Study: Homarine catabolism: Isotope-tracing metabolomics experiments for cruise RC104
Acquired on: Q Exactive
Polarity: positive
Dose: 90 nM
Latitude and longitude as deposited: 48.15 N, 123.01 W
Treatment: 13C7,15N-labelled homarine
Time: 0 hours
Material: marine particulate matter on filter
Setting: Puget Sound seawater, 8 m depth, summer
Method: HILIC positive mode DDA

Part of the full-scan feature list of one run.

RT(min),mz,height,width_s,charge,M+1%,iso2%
24.59,177.976,1.9e4,9,-,-,-
24.59,130.061,1.9e4,25,-,-,-
24.61,142.004,4.2e4,37,-,-,-
24.61,102.536,4.0e4,9,-,-,-
24.61,123.010,3.8e4,18,-,-,-
24.61,376.878,3.2e4,19,-,-,-
24.61,213.282,3.1e4,20,-,-,-
24.61,180.990,3.1e4,15,-,-,-
24.61,205.935,3.1e4,11,-,-,-
24.61,250.892,2.8e4,13,-,-,-
24.61,163.000,2.8e4,18,-,-,-
24.61,105.066,2.2e4,29,-,-,-
24.61,62.853,1.9e4,8,-,-,-
24.63,392.855,3.6e4,28,-,-,-
24.63,654.815,3.2e4,14,-,-,-
24.63,246.911,3.0e4,14,-,-,-
24.63,164.034,3.0e4,21,-,-,-
24.63,128.974,2.0e4,7,-,-,-
24.63,123.055,1.5e4,17,-,-,-
24.64,164.962,2.8e4,16,-,-,-
24.66,360.884,3.8e4,10,-,-,-
24.66,80.948,2.8e4,11,-,-,-
24.66,269.942,2.8e4,7,-,-,-
24.66,144.138,2.2e4,8,-,-,-
24.68,312.883,3.7e4,12,-,-,-
24.68,548.814,3.4e4,16,-,-,-
24.68,310.906,3.2e4,26,-,-,-
24.68,227.940,2.6e4,18,-,-,-
24.70,112.087,3.9e4,18,-,-,-
24.70,482.842,3.1e4,19,-,-,-
24.70,139.098,2.8e4,9,-,-,-
24.71,488.831,2.5e4,13,-,-,-
24.73,209.972,3.1e4,6,-,-,-
24.73,254.932,2.4e4,9,-,-,-
24.74,128.971,4.2e4,11,-,-,-
24.74,128.936,4.2e4,14,-,-,-
24.74,96.081,2.5e4,5,-,-,-
24.75,210.058,4.2e4,81,-,-,-
24.75,124.097,3.8e4,23,-,-,-
24.75,334.898,2.2e4,10,-,-,-
24.77,129.057,3.2e4,11,-,-,-
24.79,194.118,3.9e4,6,-,-,-
24.79,228.941,3.4e4,18,-,-,-
24.79,756.835,3.0e4,13,-,-,-
24.79,120.033,3.0e4,6,-,-,-
24.80,524.811,3.7e4,8,-,-,-
24.80,102.055,3.3e4,8,-,-,-
24.80,170.027,3.1e4,13,-,-,-
24.80,844.775,3.0e4,6,-,-,-
24.83,214.940,3.8e4,9,-,-,-
24.84,110.072,3.9e4,16,-,-,-
24.84,136.112,3.9e4,4,-,-,-
24.86,219.047,4.1e4,75,-,-,-
24.86,209.942,3.7e4,10,-,-,-
